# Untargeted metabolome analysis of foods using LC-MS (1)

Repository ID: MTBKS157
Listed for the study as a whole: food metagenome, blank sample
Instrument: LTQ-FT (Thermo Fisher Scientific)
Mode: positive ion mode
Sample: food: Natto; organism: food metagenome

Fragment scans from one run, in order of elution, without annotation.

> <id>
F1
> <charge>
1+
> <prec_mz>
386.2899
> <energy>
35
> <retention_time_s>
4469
mz	abundance
368.277	100

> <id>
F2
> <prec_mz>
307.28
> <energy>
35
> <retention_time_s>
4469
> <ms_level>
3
mz	abundance
95.019	78
108.903	56
122.835	90
145.138	48
149.087	31
150.913	29
158.940	30
163.062	54
165.163	27
173.192	67
187.268	100
201.053	52
205.066	34
223.081	62
237.117	46
245.274	41
251.170	43
289.389	77

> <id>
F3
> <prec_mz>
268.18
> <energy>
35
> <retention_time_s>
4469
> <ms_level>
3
mz	abundance
212.116	100
252.238	4

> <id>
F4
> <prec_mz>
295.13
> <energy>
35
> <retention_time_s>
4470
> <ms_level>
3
mz	abundance
171.143	3
173.108	3
181.147	3
185.226	2
241.297	4
253.121	5
259.154	3
267.220	6
277.282	100

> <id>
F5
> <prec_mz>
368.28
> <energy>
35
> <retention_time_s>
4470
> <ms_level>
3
mz	abundance
106.047	6
119.912	8
165.167	3
175.053	2
214.086	3
245.243	7
249.283	4
263.226	12
304.274	3
322.336	13
350.456	100

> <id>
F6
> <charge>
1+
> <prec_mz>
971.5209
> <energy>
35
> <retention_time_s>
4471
mz	abundance
423.179	30
509.404	36
567.192	42
642.460	58
674.643	33
708.607	30
814.325	55
825.056	55
840.330	36
845.724	90
857.786	100
863.552	49
899.826	40
907.870	35
909.571	58
924.230	28
925.667	43
953.316	71

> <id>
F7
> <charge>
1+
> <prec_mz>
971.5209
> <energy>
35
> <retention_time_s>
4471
mz	abundance
645.688	29
657.530	66
678.526	21
736.613	24
779.700	24
785.830	35
791.402	26
793.446	25
828.166	32
839.453	22
841.122	25
866.697	23
871.331	25
880.128	29
885.586	62
921.380	31
954.005	100
954.935	39

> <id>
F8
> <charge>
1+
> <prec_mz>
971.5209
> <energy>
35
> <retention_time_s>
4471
mz	abundance
440.952	27
555.018	31
567.063	25
600.289	37
666.517	29
741.448	62
775.247	25
786.179	26
832.965	28
846.392	24
861.006	31
867.885	30
903.778	31
912.070	36
923.589	46
937.648	22
954.918	28
955.731	100

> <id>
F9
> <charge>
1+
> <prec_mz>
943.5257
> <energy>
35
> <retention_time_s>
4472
mz	abundance
345.393	56
441.137	87
625.033	39
727.610	66
773.620	75
797.169	79
828.771	38
833.897	100
847.151	46
877.106	43
883.899	44
885.962	98
904.834	54
908.044	44
912.353	39
924.695	52
925.608	60
934.530	58

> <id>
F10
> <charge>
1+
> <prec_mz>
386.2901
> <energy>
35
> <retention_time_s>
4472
mz	abundance
368.238	100

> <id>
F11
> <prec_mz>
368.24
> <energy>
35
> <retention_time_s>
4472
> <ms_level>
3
mz	abundance
106.148	5
120.009	23
161.153	2
178.904	2
230.973	2
245.325	3
249.300	14
263.158	12
284.430	2
312.614	3
322.399	7
324.480	3
350.383	100

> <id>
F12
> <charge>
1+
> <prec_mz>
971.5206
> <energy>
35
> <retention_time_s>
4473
mz	abundance
466.678	26
509.511	43
582.668	46
599.057	28
643.794	40
736.994	27
738.551	22
762.626	45
809.267	25
818.444	25
822.610	46
842.049	30
873.746	41
882.681	24
915.646	31
938.900	20
954.105	100
957.908	22

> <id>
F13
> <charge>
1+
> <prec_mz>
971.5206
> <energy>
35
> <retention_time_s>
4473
mz	abundance
297.227	19
310.233	34
425.408	23
541.459	23
560.465	18
572.156	23
596.368	21
644.459	19
679.200	18
779.590	37
814.145	36
826.255	18
838.935	64
845.055	46
873.693	21
909.316	41
954.510	28
955.411	100

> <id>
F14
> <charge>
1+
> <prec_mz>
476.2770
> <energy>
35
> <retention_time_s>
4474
mz	abundance
335.279	100
458.241	9

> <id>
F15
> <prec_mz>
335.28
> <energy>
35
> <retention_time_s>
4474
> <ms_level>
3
mz	abundance
104.964	27
107.015	43
116.934	43
119.043	48
120.818	38
133.050	28
134.966	47
145.083	78
147.095	56
149.274	22
150.949	34
155.304	22
159.056	57
173.081	59
175.214	25
201.142	31
261.351	100
317.428	32

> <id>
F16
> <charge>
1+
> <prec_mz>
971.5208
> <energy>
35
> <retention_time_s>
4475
mz	abundance
424.459	37
458.485	61
523.135	28
564.821	88
623.053	26
664.953	33
801.085	100
807.089	90
814.410	27
871.290	56
880.119	61
913.558	56
916.309	52
924.238	38
927.757	49
928.741	43
955.744	34
956.659	64

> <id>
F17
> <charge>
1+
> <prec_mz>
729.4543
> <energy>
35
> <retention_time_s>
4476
mz	abundance
271.035	2
331.159	4
430.268	46
515.277	3
543.300	100
711.432	4

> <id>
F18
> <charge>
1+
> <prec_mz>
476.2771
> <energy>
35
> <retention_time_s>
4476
mz	abundance
335.251	100
458.196	12

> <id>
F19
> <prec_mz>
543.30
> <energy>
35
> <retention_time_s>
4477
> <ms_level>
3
mz	abundance
331.206	3
430.251	100
515.400	9

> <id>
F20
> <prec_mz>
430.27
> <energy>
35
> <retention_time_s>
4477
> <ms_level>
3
mz	abundance
181.043	3
261.009	6
303.177	5
331.154	100
412.463	18

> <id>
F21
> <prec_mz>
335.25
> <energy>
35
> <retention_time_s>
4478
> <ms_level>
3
mz	abundance
108.973	59
118.967	59
123.202	32
131.156	53
135.120	46
145.130	55
146.988	36
158.967	33
160.842	86
173.051	85
177.107	28
187.146	59
191.093	30
193.108	60
209.123	86
261.179	100
275.054	26
317.437	41

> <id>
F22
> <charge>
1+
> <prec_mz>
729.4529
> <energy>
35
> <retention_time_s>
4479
mz	abundance
271.248	2
331.189	5
430.312	39
515.357	4
542.821	8
543.430	100
711.399	2

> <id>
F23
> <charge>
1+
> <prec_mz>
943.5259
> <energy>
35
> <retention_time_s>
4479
mz	abundance
362.031	44
508.282	42
551.136	37
561.581	84
566.507	49
593.415	42
634.659	44
714.571	57
772.273	78
780.159	78
786.404	35
803.181	50
851.279	63
853.886	54
859.020	56
899.375	35
926.448	100
930.568	44

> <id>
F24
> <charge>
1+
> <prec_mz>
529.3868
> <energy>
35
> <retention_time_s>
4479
mz	abundance
362.304	16
380.436	17
398.283	100
475.379	6
493.342	8
511.319	15
516.090	2

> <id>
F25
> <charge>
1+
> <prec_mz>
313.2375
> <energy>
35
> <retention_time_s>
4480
mz	abundance
200.241	2
225.179	2
231.265	2
239.230	3
243.194	2
272.171	6
277.212	28
295.258	100

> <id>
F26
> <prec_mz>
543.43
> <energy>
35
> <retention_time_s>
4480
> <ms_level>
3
mz	abundance
313.219	3
331.252	2
412.245	3
430.320	100
515.393	5

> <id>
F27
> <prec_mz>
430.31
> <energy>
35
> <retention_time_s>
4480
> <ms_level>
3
mz	abundance
156.070	3
303.175	5
313.118	5
331.077	100
412.267	9

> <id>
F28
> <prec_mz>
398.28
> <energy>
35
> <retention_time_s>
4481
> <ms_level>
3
mz	abundance
256.249	4
362.397	16
380.388	100

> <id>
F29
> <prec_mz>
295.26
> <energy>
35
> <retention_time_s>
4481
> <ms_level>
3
mz	abundance
147.004	4
169.179	3
231.195	3
253.272	2
259.156	5
277.300	100

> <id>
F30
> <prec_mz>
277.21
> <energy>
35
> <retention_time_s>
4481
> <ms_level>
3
mz	abundance
148.578	57
165.164	8
175.130	53
187.863	13
188.932	9
203.023	9
217.181	35
231.375	13
235.099	15
259.393	100

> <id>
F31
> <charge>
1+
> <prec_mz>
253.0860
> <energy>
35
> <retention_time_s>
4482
mz	abundance
107.089	4
151.012	100
161.059	3
167.170	13
179.150	7
197.162	5
225.059	20
233.935	6
235.184	68
238.120	49
239.181	8
244.990	9

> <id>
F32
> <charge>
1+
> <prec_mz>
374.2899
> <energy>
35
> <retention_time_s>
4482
mz	abundance
243.031	2
356.251	100
357.177	2

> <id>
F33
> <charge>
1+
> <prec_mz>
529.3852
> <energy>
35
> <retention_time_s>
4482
mz	abundance
362.277	17
380.371	17
398.302	100
493.351	13
511.350	13

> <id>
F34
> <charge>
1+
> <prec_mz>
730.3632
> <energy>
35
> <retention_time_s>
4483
mz	abundance
263.121	21
293.262	9
321.205	30
331.144	4
410.255	28
412.362	2
430.218	47
431.238	9
468.236	52
515.163	4
543.281	100
544.305	27
565.245	5
711.544	4
712.381	7

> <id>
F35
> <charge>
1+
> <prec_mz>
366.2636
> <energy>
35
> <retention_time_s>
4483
mz	abundance
105.935	5
163.128	4
172.080	5
177.131	7
201.974	3
203.222	2
243.180	41
244.099	4
257.969	6
261.251	100
270.187	6
272.184	2
278.202	5
284.090	2
296.278	3
304.317	5
310.218	5
348.330	41

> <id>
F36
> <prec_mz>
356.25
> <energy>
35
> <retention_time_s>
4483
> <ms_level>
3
mz	abundance
106.019	40
120.068	7
233.400	10
244.544	2
251.302	14
261.264	7
268.937	10
274.719	3
285.965	3
302.625	3
310.399	16
314.309	7
338.431	100

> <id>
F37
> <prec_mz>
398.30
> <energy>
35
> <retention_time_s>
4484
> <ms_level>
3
mz	abundance
256.151	4
362.304	26
380.390	100

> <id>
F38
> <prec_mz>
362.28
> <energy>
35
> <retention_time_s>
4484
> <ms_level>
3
mz	abundance
149.388	4
158.887	9
177.185	4
187.219	4
241.598	8
243.205	69
252.274	11
261.275	100
266.207	8
294.126	5
318.563	15
326.523	5
334.146	18
342.111	3
343.855	6
344.456	59

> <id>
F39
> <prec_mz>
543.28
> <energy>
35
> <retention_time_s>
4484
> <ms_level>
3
mz	abundance
331.257	4
430.268	100
515.298	4

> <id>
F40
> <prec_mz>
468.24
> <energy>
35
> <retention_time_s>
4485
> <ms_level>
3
mz	abundance
293.026	7
321.157	100
412.269	3
440.379	6

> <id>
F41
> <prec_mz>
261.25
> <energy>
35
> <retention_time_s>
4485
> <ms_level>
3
mz	abundance
94.931	3
130.851	5
133.193	6
146.995	12
148.952	10
151.244	6
159.270	9
162.635	3
163.240	9
173.296	4
175.130	14
177.018	5
186.973	14
203.076	6
215.190	10
243.340	100

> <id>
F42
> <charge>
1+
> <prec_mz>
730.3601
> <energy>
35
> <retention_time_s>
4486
mz	abundance
263.186	44
293.226	14
321.180	46
331.201	2
410.289	46
430.255	26
431.350	4
440.284	3
468.157	100
543.296	74
544.362	18
565.236	12
711.623	4
712.295	5

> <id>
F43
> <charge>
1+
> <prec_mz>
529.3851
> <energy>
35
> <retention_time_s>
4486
mz	abundance
362.257	13
380.320	20
398.291	100
475.432	2
493.341	10
511.334	14

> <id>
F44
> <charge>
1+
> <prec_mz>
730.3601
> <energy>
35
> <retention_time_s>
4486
mz	abundance
263.201	48
264.196	5
293.216	8
294.160	2
321.079	44
322.177	9
410.207	48
411.326	10
430.149	4
431.149	3
468.167	100
469.290	22
543.421	4
544.415	14
565.189	9
566.200	4
712.415	5
713.422	2

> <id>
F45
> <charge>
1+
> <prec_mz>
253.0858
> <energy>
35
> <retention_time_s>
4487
mz	abundance
94.912	4
128.844	13
147.176	7
150.947	100
151.884	10
153.058	7
175.167	6
185.143	13
193.123	4
195.127	9
200.791	5
207.164	25
211.141	11
225.222	32
226.090	4
233.146	5
235.257	65
238.109	29

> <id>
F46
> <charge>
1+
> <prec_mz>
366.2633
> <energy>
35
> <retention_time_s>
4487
mz	abundance
106.047	5
161.194	3
172.043	3
177.107	5
186.034	2
230.089	3
243.247	32
244.128	3
261.207	100
272.121	3
278.166	3
286.017	2
296.195	4
305.342	4
306.365	13
310.235	4
320.303	5
348.238	39

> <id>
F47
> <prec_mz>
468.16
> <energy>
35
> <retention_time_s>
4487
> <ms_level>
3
mz	abundance
293.210	8
321.084	100
440.293	4

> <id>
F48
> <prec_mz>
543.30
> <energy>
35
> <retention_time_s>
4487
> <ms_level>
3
mz	abundance
313.338	2
331.114	4
412.156	3
430.399	100
515.370	4

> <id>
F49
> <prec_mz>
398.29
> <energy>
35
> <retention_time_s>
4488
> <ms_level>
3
mz	abundance
256.263	4
286.370	3
362.301	28
380.452	100

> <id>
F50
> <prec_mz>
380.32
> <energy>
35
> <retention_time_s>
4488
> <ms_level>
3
mz	abundance
145.347	3
148.744	5
159.073	3
189.848	3
208.042	7
209.241	3
222.083	5
240.237	6
243.455	5
268.292	3
270.309	2
279.333	12
322.498	2
334.434	100
336.015	8
350.200	6
352.323	31
362.321	48

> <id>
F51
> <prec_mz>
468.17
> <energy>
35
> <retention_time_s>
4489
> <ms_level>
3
mz	abundance
293.378	10
321.090	100
440.273	7

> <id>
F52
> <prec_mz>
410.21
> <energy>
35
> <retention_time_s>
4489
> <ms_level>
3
mz	abundance
120.066	3
165.997	15
217.167	44
245.093	100
263.153	74
392.079	11

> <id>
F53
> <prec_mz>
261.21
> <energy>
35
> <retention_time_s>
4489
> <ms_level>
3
mz	abundance
77.061	3
107.099	3
109.045	3
120.983	2
131.044	5
147.121	3
149.097	10
151.128	3
161.113	3
163.205	12
165.254	2
173.198	5
177.054	6
187.290	6
189.157	4
201.189	4
233.287	6
243.190	100

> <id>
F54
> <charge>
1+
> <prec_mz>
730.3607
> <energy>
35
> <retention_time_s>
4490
mz	abundance
263.113	45
293.173	14
321.138	54
410.226	53
430.318	6
440.279	4
468.172	100
543.283	17
544.402	3
565.143	9
684.251	2
712.368	6

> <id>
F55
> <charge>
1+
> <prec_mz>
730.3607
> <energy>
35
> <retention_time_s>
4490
mz	abundance
263.203	51
264.201	2
293.209	14
294.282	2
321.059	47
322.117	11
410.222	57
411.230	9
440.106	4
468.189	100
469.161	28
544.282	4
565.297	9
566.316	3
684.356	2
687.803	2
712.280	4
713.431	3

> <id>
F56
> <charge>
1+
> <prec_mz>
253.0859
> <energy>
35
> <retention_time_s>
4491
mz	abundance
77.970	4
140.836	6
149.096	5
150.999	100
152.013	6
165.961	5
166.944	6
171.032	5
190.968	7
192.995	4
194.955	4
207.050	10
211.101	8
217.263	15
233.105	6
235.251	93
237.997	6
244.736	4

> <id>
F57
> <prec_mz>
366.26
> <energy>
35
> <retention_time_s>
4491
mz	abundance
105.902	9
163.152	4
172.015	4
177.141	6
233.147	3
243.180	24
244.101	3
261.266	100
263.285	4
270.247	3
305.320	3
306.327	28
320.271	8
322.350	3
330.393	5
348.262	44
356.770	4
357.763	3

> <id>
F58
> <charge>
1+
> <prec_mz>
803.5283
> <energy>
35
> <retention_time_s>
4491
mz	abundance
319.124	2
347.071	12
460.271	41
559.341	100
644.364	4
671.872	8
672.472	66
785.318	8

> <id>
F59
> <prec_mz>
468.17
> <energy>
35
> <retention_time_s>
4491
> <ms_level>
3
mz	abundance
293.220	7
321.101	100
440.293	5

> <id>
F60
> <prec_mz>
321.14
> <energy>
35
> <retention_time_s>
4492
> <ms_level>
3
mz	abundance
293.202	100
